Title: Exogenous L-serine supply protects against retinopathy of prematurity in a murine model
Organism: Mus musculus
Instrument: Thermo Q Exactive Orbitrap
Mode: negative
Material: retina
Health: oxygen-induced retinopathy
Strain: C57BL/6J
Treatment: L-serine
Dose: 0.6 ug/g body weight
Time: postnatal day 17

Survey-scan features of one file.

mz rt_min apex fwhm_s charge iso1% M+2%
198.982 16.84 1.2e4 25 - - -
313.889 16.84 1.2e4 14 - - -
254.920 16.84 1.2e4 25 - - -
246.949 16.84 1.2e4 22 - - -
499.148 16.86 3.5e4 47 1 27 -
294.879 16.86 2.0e4 12 - - -
88.987 16.86 1.8e4 36 - - -
471.117 16.86 1.8e4 48 - - -
82.953 16.89 2.2e4 362 - - -
94.996 17.00 2.4e4 8 - - -
172.915 17.00 1.6e4 14 - - -
146.044 17.05 1.9e4 34 - - -
156.943 17.07 3.2e4 11 - - -
122.035 17.07 1.8e4 10 - - -
208.933 17.09 2.7e4 66 - - -
124.006 17.14 1.0e5 121 - - -
317.873 17.14 3.0e4 11 - - -
183.999 17.16 1.5e4 70 - - -
94.996 17.18 3.3e4 14 - - -
94.963 17.18 1.8e4 11 - - -
94.962 17.25 3.4e4 14 - - -
94.996 17.25 2.2e4 8 - - -
172.915 17.25 2.1e4 14 - - -
214.832 17.30 1.6e4 137 - - -
172.997 17.44 1.8e4 15 - - -
136.935 17.44 1.5e4 39 - - -
94.996 17.46 3.4e4 12 - - -
80.964 17.46 2.8e4 55 - - -
156.943 17.49 4.7e4 26 - - -
94.963 17.55 3.2e4 14 - - -
94.962 17.62 3.5e4 18 - - -
147.028 17.69 2.2e4 6 - - -
94.996 17.81 3.0e4 10 - - -
131.035 17.81 1.8e4 18 - - -
172.997 17.81 1.6e4 10 - - -
125.898 17.83 1.8e4 130 - - -
370.867 17.85 2.3e4 65 1 26 21
311.900 17.85 1.9e4 62 - - -
310.901 17.88 8.2e4 66 - - -
293.890 17.88 2.5e4 67 - - -
233.923 17.94 6.1e4 266 - - -
234.920 17.94 4.0e4 265 - - -
147.028 17.94 2.5e4 29 - - -
136.935 17.99 1.8e4 23 - - -
194.867 18.04 9.4e4 179 - - -
212.833 18.06 2.0e4 100 - - -
119.039 18.06 1.2e4 15 - - -
203.833 18.08 2.2e4 82 - - -
205.831 18.08 2.0e4 69 - - -
120.015 18.10 5.7e4 702 - - -
196.865 18.12 8.7e4 169 - - -
329.029 18.12 2.6e4 9 1 21 -
164.010 18.12 1.5e4 8 - - -
123.901 18.14 8.0e4 184 - - -
94.996 18.14 3.9e4 12 - - -
168.979 18.14 2.1e4 96 - - -
172.999 18.14 1.7e4 8 - - -
195.050 18.16 7.4e4 130 - - -
156.943 18.16 7.3e4 85 - - -
94.963 18.16 3.4e4 6 - - -
154.061 18.16 2.3e4 27 - - -
167.982 18.19 2.8e4 262 - - -
187.107 18.19 2.0e4 36 - - -
125.899 18.21 3.3e4 122 - - -
118.050 18.21 2.0e4 38 - - -
198.864 18.21 1.9e4 160 - - -
184.993 18.23 1.9e4 143 - - -
221.029 18.25 5.8e4 63 1 9 -
78.966 18.25 3.9e4 293 - - -
197.992 18.25 3.6e4 103 - - -
263.096 18.25 2.0e4 21 1 19 -
281.107 18.25 1.2e4 24 - - -
178.982 18.27 5.0e4 87 - - -
120.019 18.27 3.5e4 168 - - -
135.028 18.27 2.8e4 143 - - -
137.026 18.27 2.1e4 304 - - -
147.028 18.29 2.3e4 10 - - -
172.915 18.32 2.7e4 15 - - -
154.911 18.32 1.2e4 90 - - -
118.992 18.32 1.2e4 51 - - -
449.103 18.36 5.0e4 9 1 16 -
244.960 18.36 2.6e4 269 - - -
147.028 18.36 2.4e4 15 - - -
165.039 18.36 1.8e4 69 - - -
136.935 18.36 1.8e4 22 - - -
94.962 18.40 4.1e4 35 - - -
120.019 18.46 3.3e4 16 - - -
94.996 18.49 3.7e4 22 - - -
154.980 18.49 1.2e4 22 - - -
172.915 18.53 2.9e4 32 - - -
148.972 18.53 2.1e4 83 - - -
136.935 18.55 1.9e4 35 - - -
256.960 18.60 3.5e4 268 - - -
96.983 18.60 2.7e4 284 - - -
131.035 18.62 2.3e4 18 - - -
163.061 18.62 1.9e4 12 - - -
145.050 18.62 1.9e4 27 - - -
121.050 18.62 1.7e4 10 - - -
148.050 18.62 1.5e4 33 - - -
122.035 18.62 1.4e4 38 - - -
